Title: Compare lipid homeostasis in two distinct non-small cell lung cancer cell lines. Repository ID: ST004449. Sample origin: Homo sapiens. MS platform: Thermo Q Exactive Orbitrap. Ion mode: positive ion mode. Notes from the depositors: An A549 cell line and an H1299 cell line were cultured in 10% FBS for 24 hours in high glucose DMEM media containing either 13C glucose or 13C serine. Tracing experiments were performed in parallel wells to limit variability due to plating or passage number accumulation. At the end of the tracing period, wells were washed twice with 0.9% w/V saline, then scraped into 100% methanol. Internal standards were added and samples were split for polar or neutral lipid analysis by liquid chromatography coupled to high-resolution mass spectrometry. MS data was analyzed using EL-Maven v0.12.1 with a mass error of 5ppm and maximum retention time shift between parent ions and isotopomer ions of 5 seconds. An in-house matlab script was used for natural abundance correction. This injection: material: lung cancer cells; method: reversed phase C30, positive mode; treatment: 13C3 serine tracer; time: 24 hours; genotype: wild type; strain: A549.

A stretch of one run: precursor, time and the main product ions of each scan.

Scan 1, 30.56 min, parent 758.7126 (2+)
{"mz": [74.0963, 384.3254, 414.3728, 401.3525, 105.0699, 386.3406, 431.3990, 58.0653, 117.0700, 131.0856, 355.2983, 122.0966, 665.5961, 403.3686], "intensity": [1000, 479, 355, 259, 248, 111, 102, 95, 76, 67, 60, 59, 52, 43]}

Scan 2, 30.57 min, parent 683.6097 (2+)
{"mz": [384.3253, 382.3865, 647.6343, 383.3895, 100.1119, 381.3831, 105.0697, 131.0854, 401.3519, 117.0697, 365.3602, 101.1152, 355.2986, 366.3624, 117.1385, 364.3561, 145.1008, 122.0961, 83.0854, 173.1326, 367.2975, 95.0853, 159.1167, 81.0696, 187.1474, 386.3408], "intensity": [1000, 876, 702, 617, 608, 415, 375, 295, 281, 220, 215, 204, 160, 129, 125, 98, 83, 58, 56, 55, 55, 53, 49, 46, 45, 44]}

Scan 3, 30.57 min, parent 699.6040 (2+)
{"mz": [384.3252, 105.0697, 401.3516, 382.3104, 399.3369, 400.3619, 131.0853, 122.0959, 417.3419, 355.2980, 117.0697, 663.5826, 400.3125, 353.2831, 145.0999, 367.2961, 159.1162, 143.0847, 91.9920, 337.2861, 399.3822, 97.1007, 120.0801, 157.1011, 695.8062, 85.1008, 386.3401, 171.1158], "intensity": [1000, 777, 374, 325, 271, 233, 231, 201, 192, 173, 122, 105, 78, 73, 57, 52, 51, 49, 49, 49, 48, 48, 48, 46, 45, 44, 43, 40]}

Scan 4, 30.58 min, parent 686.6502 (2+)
{"mz": [387.3443, 386.3409, 105.0697, 385.3288, 384.3255, 402.3555, 131.0854, 106.0730, 404.3716, 117.0697, 403.3675, 401.3519, 122.0963, 356.3030, 355.2980, 145.1009, 132.0889], "intensity": [1000, 825, 744, 500, 387, 174, 154, 149, 149, 109, 100, 96, 89, 62, 62, 56, 40]}

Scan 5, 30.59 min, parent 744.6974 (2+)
{"mz": [386.3407, 384.3250, 105.0697, 401.3521, 403.3675, 60.0809, 59.0605, 131.0855, 667.6075, 122.0962, 117.0696, 355.3005, 60.0556, 382.3097], "intensity": [1000, 669, 478, 306, 233, 187, 130, 124, 100, 94, 91, 81, 73, 47]}

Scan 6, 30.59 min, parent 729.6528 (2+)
{"mz": [384.3253, 412.3567, 105.0697, 386.3415, 401.3512, 131.0855, 429.3834, 117.0696, 355.2993, 385.3302, 145.1008, 403.3666, 122.0963, 383.3284, 387.3438, 402.3536, 187.1484, 693.6200, 143.0855, 159.1164, 201.1634, 173.1324, 667.6072, 215.1782, 195.1165], "intensity": [1000, 704, 611, 396, 394, 285, 276, 245, 155, 144, 112, 100, 86, 82, 75, 70, 62, 62, 57, 48, 48, 47, 46, 45, 40]}

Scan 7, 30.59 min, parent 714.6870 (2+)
{"mz": [386.3410, 105.0698, 415.3763, 414.3716, 384.3263, 385.3270, 403.3655, 401.3501, 122.0962, 58.0652, 106.0731, 131.0858, 145.1008, 358.3108, 402.3529, 117.0698], "intensity": [1000, 768, 341, 262, 227, 196, 150, 103, 96, 81, 79, 61, 48, 47, 43, 40]}

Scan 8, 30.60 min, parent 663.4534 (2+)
{"mz": [495.2655, 381.3830, 439.2028, 551.3273, 100.1119, 645.6252, 383.1400, 364.3569, 607.3879, 57.0700, 117.1387, 327.0768], "intensity": [1000, 594, 494, 377, 333, 224, 182, 127, 62, 59, 57, 55]}

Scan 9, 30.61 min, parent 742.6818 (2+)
{"mz": [386.3409, 58.0653, 384.3247, 105.0698, 401.3532, 403.3679, 74.0964, 117.0696, 355.2978, 131.0855, 667.6089, 770.6339, 194.1653, 574.6218, 121.1310, 100.1115, 84.9514, 228.9946, 100.9985, 102.5389, 174.3423, 107.3229, 111.8837, 83.5802], "intensity": [1000, 999, 609, 533, 277, 248, 234, 144, 133, 88, 79, 75, 73, 69, 69, 67, 64, 63, 61, 57, 54, 53, 53, 51]}

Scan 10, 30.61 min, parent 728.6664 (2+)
{"mz": [384.3254, 401.3519, 105.0698, 386.3394, 131.0852, 117.0698, 355.2982, 665.5988, 403.3673, 382.3866, 95.0853, 122.0963, 100.1119, 247.3155, 573.2002, 124.9731, 150.4799, 68.3468, 197.1324, 91.6497, 104.8883], "intensity": [1000, 460, 394, 366, 143, 114, 107, 94, 90, 68, 62, 62, 56, 49, 48, 47, 47, 47, 46, 43, 43]}

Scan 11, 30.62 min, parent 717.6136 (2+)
{"mz": [384.3253, 105.0698, 401.3510, 417.3468, 386.3406, 387.3454, 385.3278, 131.0854, 382.3105, 372.3256, 399.3354, 122.0963, 117.0695, 400.3173, 402.3550, 663.5757, 404.3705, 355.2990, 145.1013, 681.5843, 106.0730, 365.2828, 95.0853, 143.0855, 120.0805, 367.2995, 403.3658, 359.3139], "intensity": [1000, 832, 426, 286, 284, 281, 261, 222, 221, 208, 204, 179, 166, 139, 124, 121, 107, 104, 93, 83, 81, 76, 60, 55, 53, 52, 51, 50]}

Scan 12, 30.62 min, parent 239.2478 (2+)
{"mz": [239.2477, 157.1697, 116.9678, 89.0595, 197.0414, 117.9711, 133.0857, 130.1588, 196.0392, 115.7404, 68.1864, 77.5856, 101.1190, 74.3959, 71.0622, 98.7475, 127.0551, 95.0850, 51.6415, 66.9491], "intensity": [1000, 87, 53, 42, 26, 20, 13, 11, 10, 7, 7, 7, 6, 6, 6, 6, 6, 6, 6, 5]}

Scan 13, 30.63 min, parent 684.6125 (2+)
{"mz": [385.3289, 384.3256, 105.0699, 648.6379, 383.3897, 382.3873, 402.3555, 401.3537, 131.0853, 100.1119, 117.0697, 386.3400, 356.3003, 384.3914, 366.3630, 355.2993, 101.1154, 145.1009, 106.0729, 381.3836, 83.0855, 365.3602, 118.0730, 122.0962, 368.3004, 132.0891, 91.9912, 387.3435], "intensity": [1000, 600, 496, 401, 336, 277, 262, 239, 235, 214, 192, 136, 124, 91, 89, 83, 83, 82, 67, 61, 60, 59, 59, 55, 53, 53, 53, 49]}

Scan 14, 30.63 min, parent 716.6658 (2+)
{"mz": [386.3416, 384.3257, 105.0698, 401.3525, 403.3683, 358.3101, 131.0855, 355.3009, 122.0965, 667.6082, 145.1011, 117.0698, 387.3414, 372.3246, 60.0810], "intensity": [1000, 627, 619, 287, 241, 180, 129, 106, 82, 78, 72, 65, 60, 48, 40]}

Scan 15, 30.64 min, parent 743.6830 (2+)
{"mz": [59.0606, 58.0653, 386.3402, 384.3254, 105.0698, 387.3439, 385.3284, 402.3565, 401.3544, 74.0964, 272.4590, 626.3874, 697.3513, 147.7685, 137.0191, 168.8644, 140.5791, 118.9671, 164.3737, 71.0786], "intensity": [1000, 563, 368, 333, 303, 288, 201, 114, 106, 101, 96, 82, 81, 79, 78, 76, 75, 74, 70, 64]}

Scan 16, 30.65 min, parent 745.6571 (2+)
{"mz": [384.3254, 401.3525, 387.3450, 105.0698, 386.3414, 385.3286, 665.5980, 402.3562, 131.0854, 117.0695, 355.2974, 60.0809, 145.1010, 404.3703, 403.3678, 60.0557, 122.0964, 668.6111, 106.0732, 367.2983, 91.9913, 401.3016], "intensity": [1000, 619, 373, 368, 346, 307, 178, 143, 138, 134, 120, 103, 87, 86, 74, 67, 65, 50, 50, 47, 46, 42]}

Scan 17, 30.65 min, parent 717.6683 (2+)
{"mz": [105.0698, 384.3255, 387.3438, 401.3523, 417.3481, 386.3410, 131.0853, 372.3256, 382.3094, 385.3300, 399.3390, 122.0963, 117.0695, 400.3214, 355.2982, 663.5790, 145.1008, 402.3548, 106.0734, 404.3685, 681.5931, 359.3117, 403.3670, 358.3077, 367.3017, 143.0854, 171.1169, 95.0853], "intensity": [1000, 946, 353, 330, 322, 301, 287, 275, 237, 211, 203, 199, 193, 157, 143, 112, 111, 90, 75, 72, 70, 69, 63, 60, 54, 54, 53, 52]}

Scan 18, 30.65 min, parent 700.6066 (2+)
{"mz": [105.0698, 386.3408, 384.3239, 385.3306, 401.3549, 402.3550, 131.0856, 122.0962, 418.3497, 383.3131, 143.0158, 117.0694, 106.0731, 382.3121, 664.5775, 400.3488, 355.6998, 417.3490, 55.0180, 89.0050, 132.0883, 523.9694, 399.3356, 547.1536, 68.1430, 271.9149, 357.0441, 345.0865], "intensity": [1000, 659, 612, 460, 342, 231, 231, 228, 197, 195, 181, 159, 138, 128, 123, 118, 118, 115, 114, 113, 111, 103, 96, 87, 78, 77, 76, 76]}

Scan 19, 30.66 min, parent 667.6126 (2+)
{"mz": [386.3413, 105.0698, 100.1119, 384.3256, 649.6508, 383.3935, 382.3862, 384.4019, 385.4052, 131.0854, 101.1155, 381.3836, 117.0698, 355.2971, 117.1384, 367.3742, 366.3669, 145.1011, 368.3786, 365.3598, 122.0964, 401.3539, 403.3652, 109.1013, 364.3539, 95.0852, 159.1172], "intensity": [1000, 896, 523, 438, 426, 312, 287, 276, 208, 168, 155, 139, 129, 109, 107, 85, 74, 67, 58, 58, 58, 57, 56, 46, 45, 45, 43]}

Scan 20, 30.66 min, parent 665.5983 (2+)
{"mz": [383.3991, 381.3834, 100.1120, 647.6442, 366.3719, 364.3567, 117.1384, 83.0855, 384.3234], "intensity": [1000, 999, 974, 673, 229, 220, 191, 53, 44]}

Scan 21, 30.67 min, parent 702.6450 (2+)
{"mz": [385.3288, 384.3253, 402.3556, 105.0698, 401.3522, 131.0853, 117.0698, 356.3025, 355.2993, 666.5999, 358.3094, 145.1011, 132.0884, 368.3023, 106.0729, 122.0965, 159.1166, 201.1637, 367.2995], "intensity": [1000, 743, 435, 400, 332, 241, 182, 143, 137, 121, 112, 87, 64, 59, 58, 51, 47, 43, 43]}

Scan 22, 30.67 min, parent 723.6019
{"mz": [723.5995, 59.0607, 59.0492, 495.2628, 449.7080, 381.3813, 284.7293, 173.9244, 505.2002, 61.9057, 51.9135], "intensity": [1000, 36, 28, 16, 15, 15, 14, 14, 13, 10, 9]}

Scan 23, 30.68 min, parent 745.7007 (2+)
{"mz": [384.3255, 401.3528, 105.0699, 387.3447, 386.3413, 385.3291, 665.5961, 131.0854, 355.2986, 117.0699, 402.3575, 60.0810, 404.3702, 403.3679, 145.1010, 106.0730, 668.6146, 59.0605, 122.0963, 81.0697, 60.0559], "intensity": [1000, 536, 422, 406, 355, 290, 187, 166, 136, 125, 123, 111, 91, 67, 66, 66, 53, 50, 44, 43, 40]}

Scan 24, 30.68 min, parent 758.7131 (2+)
{"mz": [74.0964, 384.3250, 414.3721, 105.0699, 401.3510, 386.3404, 58.0653, 431.3982, 131.0856, 117.0699, 355.2974, 122.0962], "intensity": [1000, 437, 374, 256, 222, 119, 103, 72, 68, 66, 61, 49]}

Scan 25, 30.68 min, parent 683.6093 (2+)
{"mz": [384.3256, 382.3867, 647.6351, 383.3901, 100.1120, 381.3835, 105.0698, 401.3524, 131.0855, 101.1153, 117.0698, 365.3593, 355.2976, 366.3628, 117.1383, 145.1014, 364.3572, 95.0853, 386.3401, 367.2983, 143.0855, 187.1478, 83.0854], "intensity": [1000, 768, 741, 494, 474, 332, 322, 266, 220, 158, 158, 145, 134, 127, 97, 78, 65, 55, 55, 54, 45, 44, 41]}

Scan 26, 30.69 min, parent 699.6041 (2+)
{"mz": [384.3260, 105.0698, 382.3104, 401.3521, 131.0851, 399.3365, 400.3623, 122.0965, 117.0697, 355.2989, 417.3456, 145.1013, 386.3416, 400.3133, 157.1011, 105.0007, 143.0855, 353.2837, 95.0857, 663.5811, 67.0542, 85.1011, 173.1322, 201.1632, 169.1004, 155.0848, 681.5881, 367.2990], "intensity": [1000, 936, 392, 387, 270, 266, 260, 212, 187, 176, 142, 116, 79, 77, 76, 75, 73, 68, 65, 63, 62, 62, 61, 60, 50, 50, 49, 48]}

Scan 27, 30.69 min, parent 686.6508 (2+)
{"mz": [387.3444, 105.0697, 386.3412, 385.3287, 384.3257, 106.0731, 131.0854, 117.0696, 402.3555, 403.3682, 404.3703, 401.3521, 122.0961, 355.2989, 356.2999, 132.0885, 145.1008, 668.6163], "intensity": [1000, 957, 819, 482, 327, 180, 176, 150, 143, 118, 117, 80, 80, 73, 65, 59, 58, 45]}

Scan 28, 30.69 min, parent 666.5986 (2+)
{"mz": [100.1119, 648.6472, 382.3861, 384.4021, 383.3988, 381.3836, 117.1385, 365.3596, 101.1152, 367.3758, 366.3730, 364.3563, 83.0854, 385.3265], "intensity": [1000, 807, 675, 639, 549, 512, 194, 177, 157, 148, 123, 117, 58, 44]}

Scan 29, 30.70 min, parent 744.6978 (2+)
{"mz": [386.3412, 384.3251, 105.0697, 401.3521, 403.3679, 60.0809, 59.0605, 131.0853, 355.2981, 117.0698, 667.6132, 122.0963, 60.0556, 145.1013], "intensity": [1000, 597, 418, 297, 184, 162, 121, 107, 96, 90, 83, 74, 67, 46]}

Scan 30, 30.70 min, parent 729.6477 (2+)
{"mz": [384.3256, 412.3566, 105.0697, 386.3416, 401.3514, 429.3826, 131.0855, 117.0696, 355.2992, 385.3297, 383.3312, 693.6225, 367.2993, 402.3565, 145.1010, 403.3658, 387.3447, 201.1643, 122.0962, 159.1166, 215.1794, 395.3298, 95.0854, 120.0802, 143.0848, 187.1479], "intensity": [1000, 743, 576, 442, 371, 352, 327, 229, 162, 124, 109, 102, 91, 90, 89, 85, 84, 79, 67, 57, 56, 54, 52, 48, 42, 40]}
